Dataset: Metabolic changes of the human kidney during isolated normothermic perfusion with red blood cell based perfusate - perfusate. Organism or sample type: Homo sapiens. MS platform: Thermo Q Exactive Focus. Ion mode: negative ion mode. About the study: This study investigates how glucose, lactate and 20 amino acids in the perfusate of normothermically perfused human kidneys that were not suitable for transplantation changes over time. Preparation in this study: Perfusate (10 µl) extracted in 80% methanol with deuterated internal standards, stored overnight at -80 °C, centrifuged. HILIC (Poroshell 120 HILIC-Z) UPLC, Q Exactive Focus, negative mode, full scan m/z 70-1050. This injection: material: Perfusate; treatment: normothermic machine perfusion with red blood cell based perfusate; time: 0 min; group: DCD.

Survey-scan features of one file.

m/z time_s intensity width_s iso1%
134.865 139 5.2e5 67 -
197.076 162 3.9e5 36 -
195.079 164 1.2e6 37 8
279.039 179 4.7e5 22 -
173.005 186 9.0e5 7 -
135.031 192 1.3e7 29 -
171.008 192 3.3e6 29 5
151.026 192 2.0e6 30 -
173.005 193 1.2e6 23 -
136.034 193 6.0e5 28 -
92.928 196 1.4e6 119 -
94.925 200 9.4e5 116 -
123.949 200 5.9e5 42 -
208.934 200 5.1e5 70 -
142.973 201 3.1e6 42 -
140.976 201 3.0e6 43 -
195.976 201 1.9e6 39 -
193.979 201 1.4e6 36 -
197.973 201 9.5e5 37 -
125.946 201 5.8e5 45 -
87.973 202 1.1e6 46 -
144.970 202 1.1e6 42 -
198.954 202 4.8e5 44 -
330.919 203 4.2e5 45 26
108.920 203 3.3e5 42 -
70.946 204 1.8e6 51 -
89.970 205 8.0e5 47 -
106.923 205 3.2e5 42 -
72.943 207 1.5e6 53 -
252.941 208 4.6e5 48 -
164.839 214 9.2e5 92 -
220.971 214 6.4e5 61 -
166.835 214 3.8e5 59 -
158.939 214 9.1e5 59 2
162.842 215 8.1e5 93 -
150.025 217 2.3e6 30 -
148.028 218 6.7e6 31 5
488.999 218 1.3e6 15 -
238.913 218 3.1e5 53 -
98.967 219 5.0e5 125 -
96.970 220 1.3e6 128 -
321.041 220 7.9e5 25 -
174.964 220 6.9e5 15 11
490.996 220 5.7e5 15 -
159.939 220 4.4e5 112 -
160.935 222 1.6e6 32 -
165.019 223 1.1e6 37 8
261.087 223 3.0e5 27 -
131.071 225 6.2e6 22 6
135.971 228 4.0e5 119 -
146.046 233 4.1e5 56 -
136.892 236 4.6e6 55 -
135.895 237 1.6e6 55 -
175.047 238 5.0e5 29 4
112.052 239 1.5e7 30 4
137.892 239 3.9e5 52 5
132.900 240 9.1e5 53 -
134.895 240 1.6e7 57 -
119.947 248 4.8e5 75 -
125.024 248 3.5e5 35 -
199.038 252 4.1e5 55 -
178.051 257 6.8e5 45 -
115.007 280 1.1e6 160 -
133.077 280 4.3e5 282 -
194.906 282 9.9e5 193 -
146.966 295 2.4e6 175 -
267.073 298 3.7e5 48 12
115.007 301 1.1e6 171 -
288.986 324 3.6e5 42 -
214.135 325 3.4e5 426 -
89.047 325 3.3e5 5 -
89.002 327 3.3e5 3 -
216.880 328 3.0e5 154 -
91.028 328 6.8e5 47 7
171.027 329 1.1e6 72 -
161.913 329 3.3e5 119 -
89.047 329 3.1e5 2 -
201.038 330 2.0e6 44 -
89.002 330 3.4e5 3 -
89.002 332 3.2e5 2 -
376.110 333 4.7e5 56 -
89.024 336 1.1e8 50 3
187.042 336 2.3e7 44 7
186.045 336 5.8e6 44 -
179.056 336 3.9e6 42 -
147.093 336 1.1e6 290 -
158.072 337 9.1e5 426 -
146.983 338 5.5e5 69 -
185.012 338 4.1e5 57 -
89.001 341 3.1e5 1 -
186.103 345 2.3e6 421 -
200.119 345 6.6e5 458 -
311.071 360 3.1e5 36 -
243.899 380 7.8e5 135 -
103.040 408 2.2e6 42 4
73.029 440 8.0e5 420 -
277.074 441 4.6e5 55 -
278.981 455 7.9e5 53 -
115.007 458 8.2e5 127 -
367.105 461 8.5e5 34 -
225.061 462 6.8e5 37 -
71.014 462 3.1e5 23 -
242.052 466 5.3e6 56 7
71.014 466 3.3e5 2 -
161.045 466 1.3e6 61 -
179.056 468 1.1e7 61 7
359.119 469 8.1e5 36 -
113.024 469 8.0e5 58 -
215.033 470 1.0e7 54 7
240.080 470 6.0e5 56 20
222.077 470 4.5e5 46 -
143.035 470 7.9e5 58 -
71.014 470 3.3e5 6 -
239.077 473 7.0e6 57 -
246.121 473 3.8e5 58 -
71.014 475 3.4e5 3 -
269.088 475 6.6e5 93 -
369.121 477 2.1e6 42 12
368.124 477 5.3e5 44 -
71.014 478 3.2e5 4 -
186.100 478 3.5e5 55 -
101.024 478 7.9e5 66 -
84.009 478 3.5e5 63 -
158.939 480 4.3e5 73 -
71.014 482 3.0e5 4 4
271.103 484 9.2e5 23 11
266.088 484 5.9e5 27 -
167.021 486 6.0e6 13 5
71.014 488 2.9e5 6 -
217.048 489 2.0e7 34 7
361.135 491 3.5e5 35 -
242.096 492 4.5e5 31 18
181.072 494 5.4e7 33 7
244.067 494 1.2e7 40 6
241.093 494 5.4e6 32 -
163.061 494 5.2e5 32 -
363.150 494 3.9e5 23 -
146.046 497 1.3e6 9 6
227.077 497 5.5e5 18 7
310.114 498 5.3e6 7 11
308.098 498 9.1e5 7 11
128.035 499 1.3e7 8 6
143.035 501 5.2e5 2 -
372.140 501 9.9e5 25 -
371.136 504 7.5e6 26 -
370.140 504 1.9e6 25 -
280.997 504 3.7e5 36 13
164.072 504 1.8e6 31 -
171.066 504 8.6e5 7 8
367.136 504 6.5e5 8 -
279.089 504 3.0e5 47 -
185.056 506 3.1e6 10 7
132.868 508 1.2e6 161 -
103.004 508 8.9e5 15 -
285.045 513 3.9e5 72 -
130.087 517 5.6e6 25 7
186.103 521 1.4e6 5 -
134.895 526 1.2e6 20 -
136.892 526 3.0e5 7 -
186.103 528 1.4e6 172 -
123.022 529 4.5e5 30 -
146.046 533 3.0e5 13 -
203.082 534 9.3e5 14 11
134.865 536 1.2e6 137 -
128.035 537 2.7e6 13 6
148.044 545 4.8e5 20 4
185.057 558 7.7e5 14 8
180.066 569 1.4e6 15 -
116.072 570 1.4e6 19 -
124.007 573 1.4e6 14 2
114.056 581 6.5e5 14 -
127.001 582 7.1e5 57 4
146.966 583 1.8e6 90 -
172.958 589 4.2e5 105 -
105.019 591 3.1e5 5 -
231.023 592 3.3e5 34 7
105.019 593 3.1e5 2 -
156.991 594 4.9e5 106 -
141.017 594 1.3e7 111 5
105.019 595 3.3e5 2 -
105.019 598 3.5e5 14 4
234.976 607 3.8e5 67 -
179.056 608 1.3e6 22 6
239.077 610 1.3e6 19 8
123.022 610 1.1e6 27 -
215.033 610 3.5e5 23 -
242.052 612 5.5e5 23 -
128.035 625 3.0e5 10 -
88.040 626 2.6e6 15 -
159.077 628 5.7e5 21 -
247.990 629 3.2e5 88 -
118.051 630 1.1e6 15 4
121.029 633 5.3e5 92 8
130.062 635 5.5e5 11 -
187.109 641 3.2e5 13 -
187.097 643 5.5e5 12 -
165.019 646 3.2e6 82 9
145.062 647 5.6e6 13 5
131.046 647 4.1e5 15 4
145.014 647 1.5e6 8 6
104.035 648 6.2e5 15 -
103.004 648 3.3e5 36 -
194.906 650 1.4e6 17 -
194.915 650 3.0e5 6 -
315.041 650 3.3e5 8 -
195.051 651 3.7e5 15 -
173.009 652 1.2e7 13 6
112.937 652 3.7e5 11 -
352.996 655 1.8e6 10 10
356.992 655 5.9e5 10 -
129.019 655 3.0e6 13 5
85.029 655 4.4e5 12 5
111.009 655 3.5e5 12 -
94.990 656 7.9e5 21 -
173.497 656 4.9e5 10 -
96.960 657 3.6e5 2 -
348.001 657 2.0e7 11 -
348.999 658 6.7e6 11 -
172.998 659 3.2e6 11 -
173.995 659 1.2e6 10 -
350.001 659 6.8e5 11 -
359.108 659 3.1e5 25 -
347.003 660 1.5e7 12 -
357.103 660 1.2e7 25 13
455.071 660 2.7e6 5 13
350.995 660 7.0e5 11 -
351.997 660 4.0e5 11 -
157.091 661 6.0e6 10 -
146.046 661 5.9e6 11 6
156.085 661 7.1e5 9 -
128.035 661 4.0e5 39 -
133.014 661 3.0e5 10 5
164.513 663 3.9e5 2 -
389.051 663 3.1e6 15 -
391.008 663 6.8e5 18 18
133.050 666 4.7e5 137 -
426.997 666 3.2e5 10 -
390.054 666 3.1e5 15 -
96.960 667 2.4e6 12 -
215.067 667 1.1e6 9 9
466.989 667 3.8e5 18 14
156.023 667 1.4e6 8 -
87.009 667 1.1e6 46 -
174.899 668 1.2e6 7 2
117.019 668 5.2e5 14 5
313.052 668 5.1e6 7 18
464.991 669 3.8e5 17 -
174.899 670 1.3e6 13 -
172.901 671 1.3e6 19 -
329.030 673 4.9e7 12 11
291.083 673 4.4e7 15 11
329.531 673 5.3e5 8 6
659.066 673 4.8e5 8 23
112.986 673 4.8e5 257 -
307.554 673 3.6e5 11 22
164.011 673 2.1e7 12 11
333.022 673 9.1e5 12 11
351.011 673 6.5e5 12 11
616.115 673 5.6e5 12 24
166.008 673 4.7e5 11 -
145.050 674 5.4e5 11 -
120.038 675 8.7e5 266 -
128.951 675 4.4e5 19 -
287.082 680 3.1e5 31 -
288.072 682 2.0e7 12 12
346.099 682 1.1e7 86 -
348.095 682 6.8e5 80 -
270.062 682 4.5e5 11 11
387.997 682 3.3e5 8 19
563.183 684 2.6e6 11 -
503.161 685 1.3e6 11 18
564.186 685 5.3e5 11 -
177.040 685 3.3e5 32 7
166.054 686 2.3e6 78 -
347.102 686 1.4e6 75 10
94.980 687 1.6e6 71 -
227.005 687 4.0e5 113 -
289.104 690 4.4e6 10 10
78.959 690 4.4e5 4 -
194.906 693 9.0e5 7 -
175.061 693 6.8e5 15 8
389.060 693 4.9e5 8 -
166.983 694 7.7e5 129 3
174.947 694 6.5e5 6 -
387.081 694 3.8e5 7 12
286.078 694 4.2e6 64 -
366.045 694 8.6e5 9 9
194.946 694 6.9e5 7 -
455.081 694 3.2e5 8 15
196.895 694 1.2e6 5 -
180.900 694 5.7e5 5 -
96.969 695 8.6e6 13 -
78.959 695 6.5e5 5 -
78.959 697 7.2e5 2 -
272.933 698 3.2e6 12 1
272.924 699 8.2e5 28 -
235.973 699 3.6e5 5 -
78.958 700 1.4e6 2 -
88.988 700 2.5e6 7 -
291.083 700 8.4e5 10 13
465.068 700 4.3e5 7 -
256.947 701 4.2e5 15 -
133.014 701 3.1e5 14 -
448.898 702 1.8e6 10 -
78.958 702 2.2e6 3 -
533.067 702 1.5e6 14 14
290.897 702 1.2e6 16 -
406.840 702 1.1e6 14 -
202.916 702 8.2e5 12 -
731.391 702 5.7e5 13 -
174.893 703 1.8e6 2 -
407.838 703 9.9e5 14 -
291.895 703 7.9e5 15 -
408.835 703 4.4e5 13 -
88.988 703 1.9e6 6 -
528.888 703 1.6e6 13 -
120.038 703 8.3e5 16 -
358.905 703 5.9e5 16 -
292.893 703 5.0e5 16 -
185.941 703 4.6e5 12 -
175.006 703 4.1e5 5 -
351.101 703 4.1e5 13 -
527.888 703 1.8e6 13 -
432.903 703 5.1e5 13 -
76.979 703 3.1e5 4 -
462.042 703 3.4e6 29 -
726.791 703 7.3e5 13 -
582.803 703 3.7e5 13 -
191.019 704 1.0e7 18 -
203.415 704 1.0e6 13 36
372.890 704 4.2e5 11 -
759.935 704 3.1e5 16 -
388.867 704 3.0e5 10 -
625.855 704 3.0e5 5 -
176.960 704 1.1e7 19 -
878.806 704 1.7e6 11 20
372.879 704 4.1e5 13 -
713.836 704 3.1e5 6 -
73.029 704 6.7e5 2 -
966.785 704 4.1e5 8 -
138.935 704 4.0e5 16 -
372.902 705 1.8e6 25 -
158.950 705 1.6e6 16 -
790.826 705 1.9e6 10 -
907.350 705 4.2e5 11 -
426.021 705 3.7e5 14 -
466.863 705 3.0e5 7 -
174.956 705 9.6e8 19 1
156.946 705 1.5e8 19 -
256.939 705 1.1e6 12 -
995.328 705 3.0e5 3 -
350.920 706 3.2e8 16 3
526.884 706 4.4e7 13 -
702.846 706 6.5e6 10 -
80.975 706 2.2e6 21 -
638.005 706 1.3e6 20 -
703.348 706 3.3e5 6 -
464.036 706 6.5e5 26 19
583.802 706 5.0e5 11 -
614.865 707 9.5e5 10 -
192.023 707 6.8e5 17 -
819.371 707 5.3e5 11 -
791.326 707 3.4e5 2 89
76.979 707 3.3e5 5 -
78.958 707 2.4e6 8 -
799.339 707 4.5e5 7 -
703.849 707 5.2e5 10 -
450.875 707 4.1e5 11 -
275.882 707 3.5e5 36 -
643.410 707 3.0e5 6 -
351.096 708 5.7e5 13 -
156.998 708 4.7e5 14 -
887.319 708 5.4e5 7 16
157.949 708 1.7e6 18 -
460.860 708 3.8e5 10 -
157.000 709 3.2e5 8 -
252.934 709 9.6e5 20 -
548.867 710 7.7e5 19 -
550.829 710 5.9e5 13 -
234.923 710 1.8e6 20 -
444.032 710 1.4e6 19 -
200.953 710 6.5e5 20 -
463.044 710 5.3e5 26 -
78.958 711 2.0e6 3 -
374.866 711 4.1e5 17 -
583.974 712 7.5e5 19 -
274.882 712 2.8e6 36 -
392.876 712 2.7e6 24 -
175.020 713 2.0e6 10 -
78.958 714 1.5e6 6 -
284.897 714 4.8e5 13 -
332.910 714 4.3e5 16 -
73.029 715 8.9e5 16 -
94.980 718 6.5e5 7 -
78.958 718 1.2e6 5 -
175.017 719 1.1e6 3 -
87.009 722 5.3e5 11 -
78.958 722 9.4e5 6 -
305.875 722 4.6e5 14 -
78.959 724 8.6e5 6 -
